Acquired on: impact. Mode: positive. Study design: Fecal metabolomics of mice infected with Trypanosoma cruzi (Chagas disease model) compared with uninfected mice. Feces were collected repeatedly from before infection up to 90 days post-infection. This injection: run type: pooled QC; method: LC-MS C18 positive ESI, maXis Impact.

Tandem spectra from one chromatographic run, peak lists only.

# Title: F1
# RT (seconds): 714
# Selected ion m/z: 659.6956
m/z, Rel. Int. %
659.6964, 100.00
656.9467, 9.89
656.6913, 14.44
656.4397, 18.24
656.1918, 21.88
655.9347, 4.04
651.4261, 3.30
645.4285, 4.51
606.4018, 3.90
583.3932, 3.14
562.3716, 3.57
554.3685, 4.02
541.3535, 3.16
540.3548, 4.20
525.3552, 4.04
511.3327, 3.21
496.8224, 3.88
496.3336, 6.91
489.3255, 3.75
467.3110, 4.42
453.2957, 3.86
445.2766, 3.61
438.2895, 6.08
424.2731, 5.14
417.2725, 4.93
409.2729, 6.28
395.2586, 3.21
389.2545, 5.40
380.2479, 6.98
175.1388, 5.20
117.0952, 3.81
//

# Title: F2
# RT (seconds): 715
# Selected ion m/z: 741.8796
m/z, Rel. Int. %
740.2444, 38.35
740.0012, 24.87
738.5056, 29.47
737.5037, 68.26
680.4683, 24.40
679.4608, 73.19
621.4203, 47.29
612.4140, 23.77
583.8963, 24.17
583.3938, 40.23
563.3771, 44.80
554.8771, 24.76
554.3751, 62.45
525.8539, 32.79
525.3542, 71.34
505.3360, 45.29
496.8347, 46.53
496.3329, 82.32
467.8150, 48.12
467.3115, 100.00
447.2955, 77.78
438.7924, 33.15
438.2917, 95.56
409.7704, 27.88
409.2700, 77.73
389.2548, 54.54
380.7512, 23.23
380.2501, 55.62
371.2438, 25.68
351.2303, 25.02
331.2134, 23.84
313.2009, 31.35
186.1290, 29.03
175.1386, 39.72
157.1093, 24.15
117.0981, 42.04
//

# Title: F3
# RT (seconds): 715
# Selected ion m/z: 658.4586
m/z, Rel. Int. %
656.9417, 21.19
656.6928, 55.81
656.4424, 89.40
656.1913, 100.00
655.9421, 68.60
655.4425, 13.61
654.9336, 15.23
645.1882, 12.30
634.4292, 11.41
583.3983, 18.09
555.3719, 12.79
554.3727, 12.63
540.3616, 13.21
525.8502, 12.79
525.3534, 17.27
518.3566, 14.43
505.3342, 16.05
496.3194, 11.49
482.3116, 16.54
468.3077, 14.75
467.3159, 17.69
454.2902, 11.74
453.2954, 12.39
447.2947, 16.78
446.2903, 11.57
438.2917, 32.52
409.7704, 15.23
409.2694, 19.89
395.2474, 11.65
380.2495, 14.59
226.9585, 12.23
216.9261, 16.14
157.1301, 14.43
157.1105, 11.82
//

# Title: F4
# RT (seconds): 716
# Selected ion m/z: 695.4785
m/z, Rel. Int. %
695.4747, 60.45
693.9684, 4.03
693.7131, 7.75
693.4664, 26.83
693.2157, 49.44
692.9659, 94.87
692.7936, 4.08
692.7172, 100.00
692.4645, 77.59
692.2267, 11.82
691.9860, 9.01
691.7262, 3.87
682.2108, 6.09
681.9630, 10.05
681.7120, 12.73
681.4515, 10.62
670.9606, 3.92
642.4244, 6.09
584.3846, 4.87
583.3924, 4.53
525.3541, 5.37
496.3287, 6.54
468.3044, 4.46
467.3154, 4.87
447.2968, 3.67
439.2879, 3.67
438.2883, 10.87
409.2736, 6.05
380.2475, 5.39
351.2266, 6.93
226.9545, 4.94
175.1374, 4.46
158.9713, 3.58
117.0985, 6.66
87.0527, 4.37
//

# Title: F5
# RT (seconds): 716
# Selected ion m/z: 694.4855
m/z, Rel. Int. %
692.9664, 71.73
692.7144, 100.00
692.4642, 65.67
692.2258, 7.48
691.9777, 12.81
691.7268, 9.56
691.4717, 13.05
682.2169, 3.61
681.9526, 4.44
681.7134, 6.03
681.4526, 5.44
679.4666, 3.74
642.4297, 3.75
641.4373, 4.03
621.4255, 3.79
612.4130, 3.54
583.3939, 4.48
554.8741, 3.51
554.3715, 5.23
526.3500, 4.79
525.8522, 6.21
525.3500, 5.53
496.3301, 3.74
467.3162, 5.80
447.2968, 3.49
438.2899, 4.33
431.2803, 5.23
409.2688, 3.85
380.2520, 4.43
226.9558, 4.41
186.1281, 3.67
175.1364, 3.95
117.0969, 4.92
87.0524, 3.97
//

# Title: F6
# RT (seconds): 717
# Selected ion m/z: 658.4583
m/z, Rel. Int. %
656.9481, 18.62
656.6943, 47.28
656.4435, 79.56
656.1910, 100.00
655.9404, 53.20
655.4363, 21.15
651.4343, 23.59
598.9069, 19.12
598.4017, 17.39
583.8954, 29.39
554.8723, 21.66
554.3693, 19.74
547.8732, 16.68
540.3597, 22.78
535.3500, 16.47
525.8561, 16.98
525.3519, 20.34
511.3346, 20.34
504.3273, 22.78
497.3195, 25.33
496.3382, 30.20
482.3110, 19.43
468.3088, 18.00
467.8175, 20.13
467.3046, 20.13
460.3030, 25.22
438.2930, 27.77
424.2799, 19.84
409.2696, 30.82
402.2652, 25.93
389.2534, 17.79
233.1789, 17.89
226.9536, 17.39
117.0966, 18.20
//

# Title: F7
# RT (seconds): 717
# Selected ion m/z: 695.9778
m/z, Rel. Int. %
695.9748, 93.99
693.7174, 11.76
693.4647, 33.15
693.2161, 61.47
692.9649, 100.00
692.7151, 99.41
692.4665, 54.25
682.2178, 5.17
681.9606, 9.91
681.7125, 11.67
681.4567, 10.79
679.4561, 7.64
670.4615, 7.16
642.4294, 5.45
641.4328, 5.85
621.4191, 5.51
613.4232, 5.68
612.4154, 7.50
598.3928, 5.11
584.3918, 5.34
583.8935, 5.11
576.3875, 5.54
554.3744, 7.30
525.8517, 5.62
497.3302, 6.59
496.3335, 7.81
467.8156, 6.87
467.3105, 7.47
447.2952, 9.88
438.2890, 11.02
431.2885, 6.02
409.2660, 5.68
389.2537, 5.94
233.1791, 5.11
226.9558, 10.45
158.9689, 5.62
//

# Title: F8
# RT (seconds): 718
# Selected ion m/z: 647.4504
m/z, Rel. Int. %
645.9381, 12.01
645.6849, 38.16
645.4362, 76.32
645.1860, 100.00
644.9362, 52.39
644.4283, 6.01
634.1792, 7.58
633.9420, 4.87
612.9226, 5.91
583.8972, 6.30
533.3455, 4.82
525.3487, 5.86
518.8465, 5.37
505.3278, 4.92
496.3365, 7.09
489.3265, 8.03
467.3075, 9.70
460.3004, 5.47
438.2915, 8.81
409.7692, 5.27
409.2730, 7.39
402.2628, 4.97
313.2030, 4.82
157.1261, 7.43
//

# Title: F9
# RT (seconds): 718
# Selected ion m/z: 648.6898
m/z, Rel. Int. %
648.6918, 100.00
646.9295, 6.16
646.4327, 17.07
645.9307, 7.20
645.6897, 15.14
645.4371, 23.02
645.1901, 15.94
612.4163, 3.69
583.3923, 5.23
576.8911, 4.37
576.3779, 3.64
525.3508, 4.53
519.3454, 3.85
518.3464, 4.03
496.3321, 5.57
489.8300, 3.69
475.8095, 4.63
467.8157, 3.98
467.3111, 5.51
460.3042, 3.69
453.3044, 3.54
447.3008, 3.77
438.7924, 3.41
438.2887, 7.15
431.2826, 4.14
424.2730, 4.50
409.2780, 4.37
389.2526, 4.42
373.2453, 3.49
158.9735, 3.56
117.0948, 3.54
//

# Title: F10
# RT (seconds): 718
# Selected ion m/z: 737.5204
m/z, Rel. Int. %
735.4524, 45.56
718.4789, 24.62
717.9845, 24.79
679.4603, 57.81
621.4236, 63.77
612.4214, 22.89
583.3984, 39.43
563.3777, 63.57
554.3752, 41.48
525.3544, 47.68
505.3368, 71.88
496.8330, 34.96
496.3317, 66.55
467.8137, 27.76
467.3134, 76.61
448.3003, 25.68
447.2947, 92.72
438.7945, 37.23
438.2933, 80.62
409.2716, 51.66
389.2562, 41.26
380.2509, 45.78
371.2432, 26.34
351.2271, 32.15
342.2230, 20.50
331.2171, 28.64
313.2025, 31.15
233.1795, 45.39
226.9561, 35.40
186.1296, 38.09
175.1375, 54.98
157.1283, 29.88
117.0976, 100.00
115.0822, 27.42
108.0930, 32.15
87.0517, 28.93
//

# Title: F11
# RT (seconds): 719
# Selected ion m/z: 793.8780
m/z, Rel. Int. %
793.8792, 100.00
774.5317, 4.07
774.1973, 3.56
745.8517, 4.96
745.5195, 7.67
745.1818, 13.17
744.8478, 12.08
737.5013, 3.21
709.4757, 2.95
679.4579, 2.68
627.4243, 2.97
598.4022, 3.24
569.3753, 3.27
563.3777, 2.76
554.3707, 2.66
540.8664, 2.86
540.3568, 4.76
525.8577, 2.63
525.3599, 4.78
511.8351, 2.80
511.3402, 3.67
505.3353, 2.63
496.3340, 2.85
482.8243, 2.66
482.3191, 3.67
467.3149, 5.01
447.2942, 3.61
438.7933, 3.16
438.2935, 3.83
424.2750, 2.58
409.2701, 4.14
380.2514, 4.61
175.1382, 3.65
157.1284, 3.55
117.0962, 5.93
99.0868, 3.17
//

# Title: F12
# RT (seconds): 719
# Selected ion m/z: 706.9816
m/z, Rel. Int. %
706.9812, 100.00
705.4683, 15.47
704.9815, 14.89
704.7222, 6.88
704.4820, 19.40
704.2230, 29.83
703.9763, 49.05
703.7215, 51.86
703.4725, 29.93
693.4628, 5.89
692.9683, 9.97
692.7212, 13.79
692.4643, 6.84
679.4550, 5.89
670.9615, 7.02
670.4605, 12.20
621.4173, 6.63
583.3864, 6.67
577.3842, 5.74
554.8771, 5.96
554.3749, 6.63
548.8671, 7.34
525.3561, 7.94
496.3357, 6.17
490.3122, 6.84
467.3101, 6.60
461.2986, 6.88
438.2945, 8.12
432.2678, 7.41
431.2843, 8.09
389.2511, 6.27
226.9557, 6.20
175.1388, 7.91
157.1301, 7.84
117.0982, 8.80
115.0813, 6.27
//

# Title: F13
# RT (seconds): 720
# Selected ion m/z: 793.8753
m/z, Rel. Int. %
793.8785, 100.00
767.5108, 2.70
745.5147, 5.74
745.1782, 9.93
744.8456, 8.16
737.5005, 2.96
651.4237, 2.71
627.4190, 2.43
621.4233, 3.15
593.3851, 2.10
583.3943, 2.39
540.8543, 2.36
540.3533, 3.38
525.3590, 3.18
511.8397, 3.78
511.3304, 4.93
505.3323, 3.01
496.3327, 3.35
482.8261, 2.15
482.3152, 4.89
477.3081, 2.11
467.3087, 3.45
453.2933, 4.64
447.2955, 2.56
438.2904, 6.99
424.2752, 4.69
419.2659, 2.78
409.2661, 4.01
395.2488, 2.72
389.2550, 2.74
380.2491, 2.46
186.1298, 2.82
175.1366, 3.72
117.0982, 5.92
115.0806, 2.14
99.0868, 2.60
//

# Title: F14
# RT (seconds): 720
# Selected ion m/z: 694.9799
m/z, Rel. Int. %
694.9742, 9.88
693.4651, 21.00
693.2169, 42.58
692.9647, 65.14
692.7134, 100.00
692.6424, 4.99
692.4638, 62.70
692.2170, 15.22
691.9773, 19.27
691.7277, 17.02
691.4716, 14.97
682.4612, 5.24
681.7056, 9.42
681.4605, 9.22
679.4576, 4.87
641.4351, 5.29
612.4143, 7.94
583.3922, 6.46
563.3746, 5.70
554.8765, 5.33
554.3723, 7.28
525.3470, 8.43
505.3343, 5.58
496.3323, 5.21
467.3111, 5.65
447.2941, 4.99
438.2910, 6.44
410.2651, 5.14
380.2501, 5.90
226.9545, 10.94
216.9267, 6.68
117.0954, 5.55
115.0812, 5.09
//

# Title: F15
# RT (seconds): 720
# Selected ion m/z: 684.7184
m/z, Rel. Int. %
684.7162, 40.41
682.9584, 3.44
682.7108, 11.02
682.4594, 27.56
682.2079, 45.65
681.9586, 62.26
681.7087, 100.00
681.4578, 51.51
681.2117, 4.45
680.9767, 3.12
671.4495, 3.10
671.2074, 3.54
670.9554, 7.36
670.6967, 12.07
670.4442, 4.59
666.4438, 3.35
583.4047, 3.31
554.8788, 3.18
525.8576, 3.77
505.3279, 3.05
496.3293, 5.00
467.3102, 5.03
409.2668, 3.22
402.2577, 3.01
389.2549, 3.32
133.0921, 3.20
//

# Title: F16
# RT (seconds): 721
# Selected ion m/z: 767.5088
m/z, Rel. Int. %
765.8676, 7.53
765.7678, 6.20
765.5297, 20.56
765.2604, 7.87
765.1943, 42.31
764.8607, 75.00
764.5262, 100.00
764.3698, 3.24
764.1896, 88.82
763.8447, 20.85
763.4996, 3.49
746.1830, 13.02
745.8497, 33.59
745.5171, 69.14
745.4479, 4.07
745.1804, 83.64
744.8459, 69.48
226.9545, 12.01
117.0968, 4.14
//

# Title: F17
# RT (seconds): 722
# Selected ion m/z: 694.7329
m/z, Rel. Int. %
693.2144, 42.85
692.9623, 73.14
692.7102, 100.00
692.4591, 77.10
692.2145, 13.73
691.9699, 26.61
691.7264, 26.90
691.4675, 23.34
681.7056, 9.58
681.4478, 8.48
679.4543, 7.56
665.4249, 8.57
613.4092, 7.56
612.4083, 8.82
583.8925, 7.53
583.3890, 8.57
555.3673, 9.36
554.8738, 7.09
554.3683, 13.33
526.3431, 8.13
525.8527, 8.16
525.3513, 14.11
496.3299, 16.60
489.3217, 7.75
467.8109, 7.37
467.3089, 12.98
447.2911, 6.43
438.7889, 7.97
409.2667, 6.96
389.2567, 7.09
226.9558, 13.49
87.0506, 6.90
//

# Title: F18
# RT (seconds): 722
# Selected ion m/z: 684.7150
m/z, Rel. Int. %
684.7136, 62.16
682.7070, 8.39
682.4600, 29.76
682.3510, 3.64
682.2079, 55.13
682.0461, 3.47
681.9562, 78.81
681.7072, 100.00
681.4532, 78.32
681.2109, 7.14
680.9643, 3.71
679.4604, 4.43
678.9530, 3.71
671.2042, 9.16
670.9458, 9.70
670.6974, 9.69
670.4510, 10.63
648.4372, 4.13
620.4162, 3.60
612.4140, 5.73
591.3883, 5.36
562.3713, 4.04
554.3729, 4.57
533.3410, 3.89
504.3248, 4.59
475.3082, 3.47
467.8133, 4.06
467.3070, 5.73
447.2855, 3.64
446.2848, 4.26
438.7948, 3.75
438.2902, 6.50
409.2663, 5.62
389.2490, 3.42
157.1274, 7.29
117.0947, 4.11
//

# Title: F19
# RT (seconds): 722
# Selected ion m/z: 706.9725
m/z, Rel. Int. %
706.9722, 100.00
705.4673, 27.37
704.9659, 9.31
704.4619, 18.10
704.2217, 22.15
703.9711, 35.95
703.7148, 42.31
703.4661, 29.56
703.2256, 13.84
695.4626, 8.88
693.4684, 7.50
692.9550, 7.72
692.4650, 10.99
671.4549, 7.54
670.7001, 7.88
670.4466, 9.31
613.4091, 8.06
577.8771, 9.13
577.3771, 7.54
576.3740, 7.20
525.3519, 8.96
505.3323, 7.50
496.3269, 8.32
475.3071, 7.32
467.3073, 7.67
447.2969, 9.26
438.2875, 7.32
409.2696, 8.06
226.9526, 7.54
175.1357, 7.63
157.1272, 9.82
133.0906, 10.47
117.0986, 7.54
115.0811, 8.75
99.0868, 7.41
//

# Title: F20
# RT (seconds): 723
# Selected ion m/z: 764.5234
m/z, Rel. Int. %
764.5233, 100.00
762.5059, 4.49
762.2543, 3.98
761.5229, 6.27
761.1976, 9.53
760.8555, 19.07
760.5248, 5.97
746.1852, 8.38
745.8479, 18.77
745.5156, 35.55
745.1771, 70.46
744.8425, 51.12
738.5028, 4.20
737.4974, 7.75
679.4559, 5.62
621.4183, 7.07
583.3911, 4.54
554.3713, 7.51
525.8493, 5.31
525.3519, 7.28
505.3352, 6.23
496.8298, 4.70
496.3300, 11.49
467.3083, 15.04
447.2918, 6.67
438.7891, 4.39
438.2898, 13.85
409.2688, 11.35
389.2514, 6.72
380.2453, 6.02
331.2106, 3.99
233.1786, 4.43
226.9556, 5.42
175.1375, 7.42
157.1262, 4.48
117.0959, 6.70
//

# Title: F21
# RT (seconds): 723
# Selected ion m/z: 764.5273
m/z, Rel. Int. %
764.5281, 100.00
762.5165, 3.98
761.5311, 4.11
761.1916, 7.83
760.8579, 17.70
760.5240, 6.68
746.1786, 5.88
745.8488, 17.25
745.5126, 31.30
745.1813, 54.83
744.8448, 51.56
737.4932, 8.92
679.4634, 5.97
621.4167, 6.78
563.3779, 4.47
554.3735, 5.73
525.8572, 4.82
525.3516, 8.68
505.3340, 6.30
496.8326, 5.53
496.3330, 8.46
467.8147, 5.93
467.3129, 9.61
447.2943, 9.05
438.7929, 5.81
438.2912, 10.50
409.2668, 7.90
389.2529, 6.76
380.7528, 3.96
371.2420, 5.40
233.1812, 7.17
226.9554, 4.79
186.1305, 5.24
175.1370, 5.98
117.0956, 5.53
99.0862, 4.27
//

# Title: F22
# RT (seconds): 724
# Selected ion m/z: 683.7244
m/z, Rel. Int. %
682.2111, 50.34
682.1438, 4.64
681.9575, 79.05
681.7066, 100.00
681.4572, 76.07
681.2127, 9.52
680.9666, 13.35
680.8080, 5.64
680.7186, 15.06
680.4669, 16.88
679.4467, 4.80
671.1995, 4.73
670.9564, 9.88
670.6969, 8.13
670.4590, 7.14
612.4117, 4.57
583.8939, 4.62
562.3719, 4.83
554.8771, 5.36
554.3725, 5.87
525.8558, 5.82
525.3552, 5.50
496.8357, 4.99
496.3336, 4.85
467.8099, 4.76
467.3087, 6.81
460.2989, 5.22
447.2925, 5.22
438.2889, 4.92
409.2726, 5.33
389.2510, 7.60
380.2484, 6.40
233.1810, 4.67
186.1276, 4.92
175.1398, 4.57
117.0966, 6.77
//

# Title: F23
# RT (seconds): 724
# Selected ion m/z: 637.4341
m/z, Rel. Int. %
637.4317, 100.00
635.4044, 7.53
634.9404, 4.58
634.6782, 10.01
634.4263, 22.68
634.1782, 28.68
633.9196, 10.05
583.8965, 4.79
583.3990, 9.80
526.3511, 7.24
505.3394, 5.47
497.3364, 4.94
496.3328, 9.02
467.8140, 4.19
467.3122, 14.49
447.2949, 9.12
438.7928, 4.79
438.2923, 9.69
409.2676, 9.45
389.2531, 5.22
380.2425, 5.29
233.1786, 3.80
226.9568, 18.39
158.9691, 12.43
117.0989, 4.19
87.0527, 5.97
//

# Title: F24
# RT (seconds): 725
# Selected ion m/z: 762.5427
m/z, Rel. Int. %
760.8632, 16.43
760.5268, 34.40
760.1923, 74.37
759.8573, 100.00
759.5222, 83.30
745.5229, 7.82
745.1793, 15.81
744.8491, 18.27
737.5035, 7.73
679.4630, 5.33
621.4194, 4.97
563.3759, 5.41
554.3755, 4.96
525.8531, 4.68
525.3565, 7.14
505.3373, 4.68
496.8358, 5.40
496.3310, 9.29
467.8118, 5.24
467.3107, 9.03
447.2920, 7.62
438.7921, 6.22
438.2915, 10.05
409.2701, 6.87
389.2537, 6.19
380.2494, 3.98
351.2287, 3.06
342.2225, 3.06
233.1786, 4.23
186.1306, 4.01
175.1375, 3.70
157.1271, 3.15
117.0965, 6.27
115.0815, 3.02
//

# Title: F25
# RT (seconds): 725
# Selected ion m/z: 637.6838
m/z, Rel. Int. %
637.6813, 100.00
635.9169, 3.60
635.3898, 3.16
635.1738, 4.44
634.6760, 10.22
634.4220, 17.33
634.1756, 12.12
612.9077, 3.13
612.4135, 3.42
584.3822, 3.39
583.3959, 6.10
563.3795, 3.34
555.3670, 4.94
554.8806, 3.25
554.3734, 7.39
525.8622, 3.37
525.3514, 7.65
505.3386, 3.45
496.8336, 3.78
496.3366, 6.05
482.3181, 3.51
467.3093, 3.49
447.2890, 6.94
438.2888, 7.29
409.2678, 5.75
395.2537, 3.27
389.2544, 4.02
380.7494, 3.42
313.1967, 4.68
226.9561, 15.52
216.9271, 3.34
175.1407, 3.39
158.9696, 5.27
//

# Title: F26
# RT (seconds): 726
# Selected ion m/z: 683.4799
m/z, Rel. Int. %
681.9591, 65.87
681.7087, 100.00
681.4578, 74.80
681.2177, 14.62
681.1600, 5.87
680.9674, 17.52
680.7179, 19.63
680.4702, 21.73
679.4645, 7.54
670.9534, 9.77
670.7034, 8.81
670.4559, 6.50
620.4138, 5.87
591.3930, 6.06
583.3983, 7.18
555.3671, 5.56
554.8757, 6.25
554.3748, 6.39
533.3462, 5.26
525.3534, 10.79
518.3468, 5.95
496.8296, 5.81
496.3328, 12.72
467.3066, 13.85
446.2859, 5.29
438.7964, 5.62
438.2886, 7.02
389.2587, 6.11
380.7503, 5.73
380.2470, 7.98
175.1376, 7.65
117.0980, 8.56
//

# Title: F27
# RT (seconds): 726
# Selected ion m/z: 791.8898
m/z, Rel. Int. %
767.5184, 55.96
745.5159, 58.64
745.1757, 49.56
744.8450, 66.55
737.5026, 69.53
709.4744, 51.37
679.4595, 57.62
621.4183, 39.26
593.3931, 52.83
569.8807, 40.75
569.3844, 48.95
563.3750, 49.41
511.8389, 38.35
511.3356, 73.29
505.3334, 45.36
496.3350, 56.10
482.8231, 36.72
482.3160, 75.83
467.3106, 63.57
453.7972, 60.74
453.2953, 47.02
447.2932, 43.14
438.2896, 50.59
424.2718, 48.66
419.2652, 62.11
409.2682, 67.33
389.2542, 41.80
380.2516, 38.21
351.2231, 34.62
244.1681, 38.79
233.1785, 61.96
186.1300, 45.21
175.1379, 97.31
157.1285, 59.86
117.0972, 100.00
99.0869, 45.36
//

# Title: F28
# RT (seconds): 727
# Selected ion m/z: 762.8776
m/z, Rel. Int. %
761.2704, 4.95
760.8600, 14.53
760.5255, 33.64
760.1923, 76.07
759.8574, 100.00
759.5236, 79.69
745.5123, 12.02
745.1825, 23.12
744.8452, 23.19
738.5071, 5.76
737.4997, 8.97
679.4583, 12.73
621.4211, 8.22
583.8943, 5.11
563.3771, 8.22
554.8787, 4.95
554.3707, 7.44
525.8542, 6.05
525.3533, 10.57
505.3375, 10.42
496.8366, 6.03
496.3358, 14.45
467.8095, 5.29
467.3083, 11.69
447.2938, 11.58
438.7910, 7.59
438.2920, 11.57
409.7696, 5.68
409.2707, 13.77
389.2535, 9.14
380.2488, 7.47
186.1290, 5.57
175.1379, 9.39
157.1267, 5.51
157.1104, 7.40
117.0972, 11.35
//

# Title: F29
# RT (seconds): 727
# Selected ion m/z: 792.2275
m/z, Rel. Int. %
767.5131, 37.50
745.5176, 39.67
745.1864, 63.18
737.5058, 44.73
709.4774, 36.94
679.4611, 48.63
621.4135, 49.07
593.3918, 38.31
569.8790, 43.46
569.3802, 42.55
540.3596, 46.09
535.3456, 31.76
525.8538, 31.88
525.3521, 31.42
518.3488, 41.41
511.3372, 61.72
505.3428, 33.25
496.3299, 45.75
489.3215, 34.52
482.8206, 30.62
482.3176, 53.32
467.3121, 49.88
460.2974, 32.91
453.2966, 58.94
447.2965, 48.39
438.2911, 33.03
424.2735, 56.30
409.2681, 50.34
380.2502, 35.42
233.1812, 41.75
186.1274, 38.43
175.1385, 57.13
157.1247, 39.21
117.0964, 100.00
115.0822, 42.31
99.0865, 45.87
//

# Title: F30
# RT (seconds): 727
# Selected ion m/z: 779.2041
m/z, Rel. Int. %
779.2037, 100.00
759.8553, 3.09
759.5220, 4.24
737.4994, 4.02
723.4914, 3.64
679.4602, 5.05
665.4498, 3.07
621.4167, 3.26
563.3782, 3.66
554.3762, 3.95
547.3641, 3.69
518.3459, 4.21
505.3354, 4.52
496.3311, 5.89
489.3268, 6.34
467.3119, 6.20
460.3016, 6.48
447.2963, 5.22
438.2904, 6.04
433.2778, 3.34
431.7823, 3.25
431.2814, 4.28
409.7703, 3.73
409.2688, 6.40
402.2655, 6.27
389.2504, 3.93
380.2484, 3.59
373.2415, 3.65
313.2032, 3.14
233.1770, 4.11
186.1269, 3.66
175.1375, 6.57
157.1277, 4.54
117.0975, 7.12
115.0818, 4.42
99.0868, 3.91
//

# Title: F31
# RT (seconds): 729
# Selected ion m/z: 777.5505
m/z, Rel. Int. %
774.8647, 42.16
774.5317, 49.37
774.1960, 46.09
737.5046, 57.08
723.4865, 47.34
679.4622, 39.53
665.4446, 50.88
621.4200, 74.22
563.3798, 56.84
549.3576, 40.16
525.3527, 47.49
518.3432, 48.49
505.3403, 34.99
496.3354, 60.35
491.3210, 35.47
489.8249, 34.99
489.3247, 62.99
467.8156, 42.43
467.3139, 66.16
460.8037, 49.61
460.3052, 58.35
447.2914, 60.74
438.2894, 72.85
433.2787, 34.99
431.2816, 68.46
402.2560, 57.96
389.2564, 56.05
380.2488, 35.11
373.2426, 37.89
233.1794, 34.08
186.1288, 54.05
175.1377, 90.92
157.1285, 44.19
117.0980, 100.00
115.0807, 36.23
99.0864, 47.22
//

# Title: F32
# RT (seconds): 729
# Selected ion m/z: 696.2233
m/z, Rel. Int. %
696.2219, 100.00
693.4733, 9.63
693.2092, 14.26
692.9736, 27.88
692.7206, 25.20
692.4558, 5.97
681.4657, 7.36
679.4637, 7.32
641.9351, 7.40
621.4119, 10.51
612.9108, 6.27
584.3849, 7.19
583.3955, 9.00
555.8644, 6.22
555.3654, 7.03
554.3757, 6.18
548.3546, 5.97
533.3427, 6.39
526.3381, 11.35
525.3589, 10.89
498.3183, 6.48
496.8335, 7.78
496.3234, 10.01
467.3125, 12.07
453.2973, 6.35
447.2914, 7.15
446.2870, 7.61
439.2792, 7.61
438.2884, 6.43
415.9431, 6.01
409.2670, 10.39
389.2538, 7.06
177.1172, 7.57
175.1387, 6.73
157.1270, 7.82
117.0962, 8.45
//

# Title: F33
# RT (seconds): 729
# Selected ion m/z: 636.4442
m/z, Rel. Int. %
634.9324, 36.74
634.4311, 99.27
634.3555, 22.14
634.1721, 63.02
633.9415, 45.51
621.4157, 32.12
583.8926, 27.25
583.4012, 43.55
555.3602, 27.25
554.3793, 41.84
547.3699, 24.33
525.8564, 44.77
525.3564, 53.27
497.3260, 23.59
496.8329, 22.88
496.3303, 65.71
489.3159, 24.82
475.3080, 27.00
468.3107, 32.37
467.8150, 33.34
467.3137, 64.24
455.3032, 26.76
438.2896, 46.00
437.2822, 25.79
409.2668, 34.08
408.2598, 22.14
389.2489, 62.04
380.2459, 52.08
351.2289, 24.82
226.9550, 100.00
175.1381, 23.59
158.9686, 30.17
157.1108, 29.20
//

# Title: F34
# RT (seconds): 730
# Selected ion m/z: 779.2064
m/z, Rel. Int. %
779.2061, 100.00
759.8661, 3.28
759.5244, 3.50
737.4976, 3.99
723.4897, 3.45
679.4568, 3.44
621.4203, 4.94
605.4052, 3.20
563.3782, 4.19
554.3727, 4.25
547.3651, 5.59
525.8579, 3.31
525.3533, 6.55
518.3427, 5.28
505.3306, 3.33
496.3357, 4.75
489.3217, 5.80
467.3094, 4.06
460.3053, 6.08
447.2941, 3.57
438.7936, 3.26
438.2906, 5.15
433.2763, 3.85
431.2861, 4.98
409.2673, 4.39
402.2627, 5.96
389.2561, 3.91
380.2470, 4.35
375.2366, 5.11
373.2408, 3.15
186.1295, 4.97
175.1375, 4.91
157.1272, 4.17
117.0982, 7.20
99.0875, 3.05
87.0516, 4.06
//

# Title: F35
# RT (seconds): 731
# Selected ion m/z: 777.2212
m/z, Rel. Int. %
774.8651, 48.93
774.5300, 74.37
774.1924, 63.18
737.5038, 60.79
679.4629, 52.00
621.4233, 55.13
607.4028, 50.59
605.4111, 50.34
576.8942, 57.96
576.3875, 65.33
563.3801, 72.71
547.3632, 68.90
525.3560, 74.56
519.3465, 52.98
505.3380, 70.56
496.8335, 52.73
496.3320, 74.56
491.3195, 61.52
489.3259, 68.65
467.3120, 79.59
461.3099, 49.63
460.3053, 100.00
447.2960, 62.26
438.2893, 60.55
433.2812, 62.26
431.2817, 76.27
409.7748, 57.96
409.2714, 51.07
375.2378, 60.35
233.1777, 47.27
186.1303, 80.76
175.1371, 67.92
157.1297, 58.20
137.1116, 51.07
117.0980, 91.94
99.0866, 70.07
//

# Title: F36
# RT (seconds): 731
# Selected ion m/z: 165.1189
m/z, Rel. Int. %
163.1023, 6.71
148.0923, 13.66
125.0953, 8.66
124.0935, 88.18
123.0931, 4.64
120.0846, 4.82
108.0689, 4.69
107.0675, 100.00
83.0678, 8.11
66.0417, 17.50
//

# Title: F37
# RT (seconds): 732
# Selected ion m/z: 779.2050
m/z, Rel. Int. %
779.2054, 100.00
777.2555, 3.94
777.0243, 3.10
776.7708, 4.59
776.5347, 3.66
759.5210, 5.45
737.4924, 4.21
723.4754, 4.82
679.4640, 4.09
605.4061, 3.51
583.4078, 3.10
563.3743, 4.95
554.8787, 3.03
547.8748, 3.51
525.3505, 4.44
518.8463, 3.43
518.3443, 6.03
496.8369, 5.22
496.3328, 7.70
489.3223, 7.67
487.3263, 3.58
467.3073, 3.05
460.3045, 5.65
447.2968, 4.42
438.2927, 4.64
433.2783, 3.56
431.2884, 3.51
409.7739, 3.26
402.2603, 6.01
389.2586, 3.18
373.2416, 4.32
313.2045, 3.76
175.1392, 5.25
157.1273, 4.01
117.0969, 6.96
99.0869, 3.61
//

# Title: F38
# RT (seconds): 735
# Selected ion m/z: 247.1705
m/z, Rel. Int. %
189.1173, 4.27
165.1174, 10.11
148.0933, 26.22
125.0963, 7.75
124.0929, 100.00
107.0666, 7.75
83.0672, 4.07
//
